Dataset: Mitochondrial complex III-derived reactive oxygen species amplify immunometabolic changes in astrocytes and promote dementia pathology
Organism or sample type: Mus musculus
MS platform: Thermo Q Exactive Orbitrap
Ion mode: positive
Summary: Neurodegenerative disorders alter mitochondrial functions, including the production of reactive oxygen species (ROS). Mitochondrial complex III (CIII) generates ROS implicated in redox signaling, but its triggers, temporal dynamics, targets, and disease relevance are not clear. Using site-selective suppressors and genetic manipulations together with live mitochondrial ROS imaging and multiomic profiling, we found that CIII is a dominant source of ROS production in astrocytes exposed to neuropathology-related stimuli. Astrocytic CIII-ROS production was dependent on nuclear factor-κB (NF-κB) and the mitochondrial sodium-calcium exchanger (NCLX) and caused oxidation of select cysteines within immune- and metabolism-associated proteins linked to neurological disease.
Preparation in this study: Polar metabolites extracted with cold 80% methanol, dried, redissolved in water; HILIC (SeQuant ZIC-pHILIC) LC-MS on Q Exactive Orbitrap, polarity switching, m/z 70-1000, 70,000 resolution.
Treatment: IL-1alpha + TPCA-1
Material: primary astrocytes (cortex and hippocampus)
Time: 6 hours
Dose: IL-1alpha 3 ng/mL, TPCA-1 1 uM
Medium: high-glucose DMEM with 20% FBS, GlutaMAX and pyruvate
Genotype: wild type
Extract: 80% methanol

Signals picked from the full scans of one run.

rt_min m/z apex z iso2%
2.51 348.325 6.0e4 - -
2.51 158.081 4.1e4 - -
2.53 272.258 8.5e4 - -
2.53 221.030 4.6e4 - -
2.53 606.342 4.3e4 - -
2.55 100.076 4.1e5 - -
2.55 452.277 3.9e4 - -
2.55 309.326 3.5e4 - -
2.55 192.159 3.5e4 - -
2.55 304.054 3.2e4 - -
2.57 280.055 3.1e5 1 -
2.57 263.028 2.7e5 1 -
2.57 279.047 4.9e4 - -
2.57 237.049 4.7e4 - -
2.57 501.306 3.9e4 - -
2.57 272.185 3.2e4 - -
2.59 331.204 2.2e5 1 -
2.59 302.305 8.3e4 - -
2.59 281.295 7.1e4 - -
2.59 318.279 4.0e4 - -
2.59 144.048 3.5e4 - -
2.59 353.186 3.3e4 - -
2.59 412.305 3.2e4 - -
2.61 388.305 1.0e5 1 -
2.61 159.076 8.5e4 - -
2.61 526.313 6.7e4 1 -
2.61 220.022 4.8e4 - -
2.61 117.066 3.6e4 - -
2.61 232.108 3.6e4 - -
2.61 570.281 3.2e4 - -
2.64 517.330 4.0e5 - -
2.64 500.303 1.4e5 - -
2.64 482.294 9.3e4 1 -
2.66 464.282 1.6e5 1 -
2.66 212.149 1.5e5 - -
2.66 217.104 8.2e4 - -
2.66 155.118 6.5e4 - -
2.66 174.149 5.2e4 - -
2.66 218.211 4.5e4 - -
2.66 544.267 3.7e4 - -
